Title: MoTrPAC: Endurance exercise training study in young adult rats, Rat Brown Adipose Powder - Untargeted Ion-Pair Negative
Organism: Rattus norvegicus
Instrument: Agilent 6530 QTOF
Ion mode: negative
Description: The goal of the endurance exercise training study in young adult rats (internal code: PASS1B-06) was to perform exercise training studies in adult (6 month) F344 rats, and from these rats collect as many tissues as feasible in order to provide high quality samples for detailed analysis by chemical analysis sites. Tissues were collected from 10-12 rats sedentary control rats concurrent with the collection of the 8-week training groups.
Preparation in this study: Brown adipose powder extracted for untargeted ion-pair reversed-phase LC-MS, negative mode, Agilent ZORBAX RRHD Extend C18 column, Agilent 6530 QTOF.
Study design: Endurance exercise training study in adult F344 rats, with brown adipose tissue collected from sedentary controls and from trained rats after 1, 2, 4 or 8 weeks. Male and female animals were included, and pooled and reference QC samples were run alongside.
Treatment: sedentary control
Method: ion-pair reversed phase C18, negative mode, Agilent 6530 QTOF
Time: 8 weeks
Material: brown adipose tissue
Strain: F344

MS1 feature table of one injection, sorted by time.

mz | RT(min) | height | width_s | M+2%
335.013 | 6.94 | 6.5e3 | 20 | -
265.943 | 6.94 | 4.4e3 | 6 | -
382.051 | 6.94 | 4.2e3 | 10 | -
250.995 | 6.94 | 3.5e3 | 7 | -
385.022 | 6.94 | 3.4e3 | 12 | -
533.229 | 6.94 | 2.7e3 | 5 | -
324.087 | 6.94 | 2.6e3 | 10 | -
554.006 | 6.94 | 2.4e3 | 5 | -
366.023 | 6.95 | 5.1e3 | 7 | -
362.987 | 6.95 | 4.5e3 | 14 | -
408.967 | 6.95 | 4.4e3 | 11 | -
294.936 | 6.95 | 3.6e3 | 15 | -
198.918 | 6.95 | 3.5e3 | 15 | -
449.980 | 6.95 | 2.9e3 | 14 | -
248.021 | 6.95 | 2.8e3 | 6 | -
368.951 | 6.95 | 2.7e3 | 7 | -
569.206 | 6.95 | 2.5e3 | 6 | -
490.966 | 6.95 | 2.4e3 | 15 | -
460.968 | 6.95 | 2.3e3 | 5 | -
304.982 | 6.97 | 1.1e4 | 7 | -
255.984 | 6.97 | 8.7e3 | 19 | -
288.120 | 6.97 | 5.7e3 | 5 | -
310.925 | 6.97 | 3.6e3 | 15 | -
474.971 | 6.97 | 3.3e3 | 6 | -
492.956 | 6.97 | 2.8e3 | 5 | -
176.936 | 6.97 | 2.5e3 | 10 | -
366.950 | 6.97 | 2.4e3 | 15 | -
500.928 | 6.97 | 2.3e3 | 12 | -
432.981 | 6.99 | 1.0e4 | 17 | -
290.962 | 6.99 | 8.8e3 | 8 | -
424.936 | 6.99 | 5.2e3 | 9 | -
402.957 | 6.99 | 5.1e3 | 9 | -
390.933 | 6.99 | 4.7e3 | 18 | -
308.929 | 6.99 | 4.0e3 | 16 | -
476.994 | 6.99 | 4.0e3 | 4 | -
326.967 | 6.99 | 3.7e3 | 7 | -
446.098 | 6.99 | 3.2e3 | 8 | -
348.945 | 6.99 | 3.0e3 | 6 | -
466.922 | 6.99 | 2.4e3 | 11 | -
372.962 | 7.00 | 5.9e3 | 12 | -
454.961 | 7.00 | 4.1e3 | 14 | -
296.973 | 7.00 | 4.0e3 | 10 | -
472.936 | 7.00 | 3.4e3 | 16 | -
192.989 | 7.00 | 2.8e3 | 17 | -
430.947 | 7.00 | 2.5e3 | 8 | -
110.986 | 7.02 | 5.6e3 | 8 | -
346.297 | 7.02 | 3.7e3 | 58 | -
536.962 | 7.02 | 3.2e3 | 11 | -
350.109 | 7.02 | 2.3e3 | 5 | -
312.947 | 7.02 | 2.3e3 | 16 | -
356.995 | 7.04 | 8.7e3 | 17 | -
388.935 | 7.04 | 3.2e3 | 18 | -
353.954 | 7.04 | 2.9e3 | 19 | -
392.929 | 7.04 | 2.8e3 | 14 | -
236.948 | 7.04 | 2.8e3 | 16 | -
229.012 | 7.05 | 7.7e3 | 12 | -
276.942 | 7.05 | 6.0e3 | 15 | -
438.994 | 7.05 | 6.0e3 | 16 | -
100.934 | 7.05 | 5.0e3 | 20 | -
401.027 | 7.05 | 4.9e3 | 11 | -
520.996 | 7.05 | 3.7e3 | 15 | -
368.154 | 7.05 | 2.9e3 | 13 | -
435.957 | 7.05 | 2.6e3 | 17 | -
313.991 | 7.05 | 2.5e3 | 7 | -
448.951 | 7.05 | 2.4e3 | 17 | -
498.983 | 7.07 | 7.0e3 | 16 | -
514.983 | 7.07 | 7.0e3 | 17 | -
392.964 | 7.07 | 4.3e3 | 17 | -
311.015 | 7.07 | 4.1e3 | 10 | -
556.972 | 7.07 | 3.6e3 | 15 | -
117.929 | 7.07 | 3.3e3 | 14 | -
410.929 | 7.07 | 3.1e3 | 18 | -
426.024 | 7.07 | 3.0e3 | 23 | -
218.007 | 7.07 | 2.7e3 | 19 | -
359.969 | 7.07 | 2.4e3 | 15 | -
400.977 | 7.09 | 4.4e3 | 14 | -
587.003 | 7.09 | 4.0e3 | 9 | -
318.974 | 7.09 | 3.5e3 | 16 | -
508.966 | 7.09 | 2.7e3 | 16 | -
522.964 | 7.09 | 2.7e3 | 13 | -
242.965 | 7.09 | 2.6e3 | 9 | -
351.981 | 7.09 | 2.3e3 | 21 | -
387.025 | 7.10 | 7.3e3 | 12 | -
305.023 | 7.10 | 7.1e3 | 13 | -
480.985 | 7.10 | 6.5e3 | 14 | -
358.948 | 7.10 | 6.1e3 | 13 | -
143.992 | 7.10 | 5.1e3 | 11 | -
456.996 | 7.10 | 3.8e3 | 16 | -
580.987 | 7.10 | 3.8e3 | 10 | -
482.981 | 7.10 | 3.6e3 | 6 | -
598.958 | 7.10 | 3.3e3 | 11 | -
176.989 | 7.10 | 3.1e3 | 13 | -
334.978 | 7.10 | 3.0e3 | 18 | -
517.959 | 7.10 | 2.6e3 | 8 | -
131.945 | 7.10 | 2.5e3 | 12 | -
429.016 | 7.10 | 2.3e3 | 12 | -
341.001 | 7.12 | 1.0e4 | 26 | -
398.982 | 7.12 | 7.9e3 | 15 | -
505.001 | 7.12 | 7.8e3 | 9 | -
463.010 | 7.12 | 7.3e3 | 13 | -
